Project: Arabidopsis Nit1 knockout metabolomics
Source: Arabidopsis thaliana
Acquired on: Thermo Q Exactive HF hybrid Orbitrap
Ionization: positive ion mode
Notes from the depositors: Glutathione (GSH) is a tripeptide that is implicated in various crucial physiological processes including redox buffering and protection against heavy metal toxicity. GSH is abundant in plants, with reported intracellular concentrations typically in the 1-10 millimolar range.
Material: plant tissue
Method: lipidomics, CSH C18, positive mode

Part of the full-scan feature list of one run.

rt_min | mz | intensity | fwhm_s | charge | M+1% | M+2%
0.40 | 125.0712 | 4.4e5 | 3 | - | - | -
0.40 | 482.0314 | 4.1e5 | 2 | - | - | -
0.40 | 343.8163 | 3.8e5 | 1 | - | - | -
0.40 | 289.0687 | 3.6e5 | 2 | - | - | -
0.40 | 260.0535 | 3.3e5 | 2 | - | - | -
0.41 | 240.8664 | 2.4e6 | 2 | - | - | -
0.41 | 254.1614 | 1.6e6 | 2 | - | - | -
0.41 | 364.0832 | 1.4e6 | 2 | - | - | -
0.41 | 192.1421 | 1.4e6 | 2 | - | - | -
0.41 | 141.9130 | 1.3e6 | 2 | - | - | -
0.41 | 351.1059 | 8.4e5 | 2 | - | - | -
0.41 | 538.1329 | 7.3e5 | 2 | - | - | -
0.41 | 242.8648 | 6.8e5 | 2 | - | - | -
0.41 | 377.0750 | 4.5e5 | 2 | - | - | -
0.41 | 718.0782 | 4.4e5 | 2 | - | - | -
0.41 | 249.0457 | 3.9e5 | 2 | - | - | -
0.41 | 265.0157 | 3.8e5 | 2 | - | - | -
0.41 | 517.9507 | 3.7e5 | 2 | - | - | -
0.41 | 518.2064 | 3.3e5 | 2 | - | - | -
0.41 | 236.9051 | 3.8e6 | 2 | - | - | -
0.41 | 170.0664 | 3.6e6 | 2 | 1 | 11 | 14
0.41 | 416.9989 | 2.3e6 | 2 | - | - | -
0.41 | 223.8763 | 2.2e6 | 2 | - | - | -
0.41 | 307.1769 | 1.4e6 | 2 | - | - | -
0.41 | 307.8377 | 1.1e6 | 2 | - | - | -
0.41 | 238.9030 | 1.1e6 | 2 | - | - | -
0.41 | 145.1450 | 1.0e6 | 2 | - | - | -
0.41 | 335.1106 | 1.0e6 | 3 | - | - | -
0.41 | 173.1399 | 1.0e6 | 2 | - | - | -
0.41 | 156.0422 | 1.0e6 | 2 | - | - | -
0.41 | 234.1256 | 1.0e6 | 2 | - | - | -
0.41 | 150.0776 | 9.5e5 | 2 | - | - | -
0.41 | 393.1350 | 8.6e5 | 2 | - | - | -
0.41 | 132.1264 | 7.8e5 | 2 | - | - | -
0.41 | 222.9884 | 7.2e5 | 2 | - | - | -
0.41 | 395.1318 | 6.3e5 | 2 | - | - | -
0.41 | 315.1221 | 6.1e5 | 1 | - | - | -
0.41 | 291.1819 | 4.5e5 | 2 | - | - | -
0.41 | 241.1549 | 4.3e5 | 2 | - | - | -
0.41 | 201.0891 | 4.2e5 | 2 | - | - | -
0.41 | 160.1082 | 4.1e5 | 2 | - | - | -
0.41 | 188.0771 | 4.0e5 | 2 | - | - | -
0.41 | 241.9995 | 3.6e5 | 2 | - | - | -
0.41 | 169.0459 | 3.6e5 | 2 | - | - | -
0.42 | 184.0195 | 3.2e6 | 2 | 1 | 10 | -
0.42 | 189.0526 | 1.4e6 | 2 | - | - | -
0.42 | 233.0794 | 1.1e6 | 2 | - | - | -
0.42 | 139.0503 | 9.7e5 | 2 | - | - | -
0.42 | 220.1184 | 9.0e5 | 4 | - | - | -
0.42 | 179.1180 | 8.3e5 | 3 | - | - | -
0.42 | 188.1759 | 8.2e5 | 2 | - | - | -
0.42 | 252.8827 | 8.1e5 | 2 | - | - | -
0.42 | 132.1020 | 6.7e5 | 3 | - | - | -
0.42 | 189.1600 | 5.1e5 | 2 | - | - | -
0.42 | 121.0398 | 4.8e5 | 2 | - | - | -
0.42 | 166.0865 | 2.2e6 | 4 | - | - | -
0.42 | 229.0377 | 1.3e6 | 3 | - | - | -
0.42 | 132.0809 | 1.0e6 | 1 | - | - | -
0.42 | 195.1230 | 9.5e5 | 2 | - | - | -
0.42 | 170.0813 | 5.4e5 | 2 | - | - | -
0.42 | 147.0475 | 4.2e5 | 4 | - | - | -
0.42 | 240.1962 | 3.8e5 | 3 | - | - | -
0.42 | 129.0375 | 3.6e5 | 3 | - | - | -
0.42 | 239.9668 | 3.6e5 | 2 | - | - | -
0.43 | 125.9864 | 3.2e6 | 3 | - | - | -
0.43 | 167.0130 | 2.0e6 | 3 | - | - | -
0.43 | 245.0060 | 1.3e6 | 3 | - | - | -
0.43 | 263.0166 | 1.0e6 | 2 | - | - | -
0.43 | 186.0441 | 6.1e5 | 4 | - | - | -
0.43 | 142.9766 | 5.3e5 | 3 | - | - | -
0.43 | 305.1001 | 5.2e5 | 4 | - | - | -
0.43 | 275.0431 | 5.1e5 | 3 | - | - | -
0.43 | 145.0174 | 4.2e5 | 3 | - | - | -
0.43 | 184.0033 | 4.2e5 | 3 | - | - | -
0.43 | 239.1491 | 3.5e5 | 2 | - | - | -
0.43 | 143.9970 | 3.3e5 | 4 | - | - | -
0.44 | 200.0740 | 1.2e6 | 3 | - | - | -
0.44 | 205.0975 | 4.5e5 | 6 | - | - | -
0.44 | 168.0656 | 3.3e5 | 3 | - | - | -
0.45 | 409.1628 | 3.3e6 | 2 | 1 | 15 | -
0.45 | 319.1155 | 2.1e6 | 3 | 1 | 12 | -
0.45 | 344.0535 | 2.1e6 | 3 | 1 | 17 | -
0.45 | 323.0895 | 1.8e6 | 3 | 1 | 15 | -
0.45 | 259.0482 | 1.7e6 | 3 | - | - | -
0.45 | 144.1749 | 1.3e6 | 3 | - | - | -
0.45 | 389.1577 | 1.1e6 | 3 | - | - | -
0.45 | 829.2330 | 9.9e5 | 2 | 1 | 50 | -
0.45 | 387.1419 | 6.7e5 | 3 | - | - | -
0.45 | 432.1870 | 6.5e5 | 3 | - | - | -
0.45 | 437.1216 | 6.1e5 | 3 | - | - | -
0.45 | 323.0532 | 5.9e5 | 3 | - | - | -
0.45 | 423.1418 | 5.4e5 | 3 | - | - | -
0.45 | 345.1318 | 5.3e5 | 2 | - | - | -
0.45 | 241.0839 | 5.3e5 | 2 | - | - | -
0.45 | 317.1011 | 4.6e5 | 2 | - | - | -
0.45 | 385.1267 | 4.4e5 | 2 | - | - | -
0.45 | 427.1371 | 3.9e5 | 2 | - | - | -
0.45 | 363.1417 | 3.9e5 | 2 | - | - | -
0.45 | 150.0552 | 3.5e5 | 2 | - | - | -
0.45 | 561.1598 | 3.2e5 | 2 | - | - | -
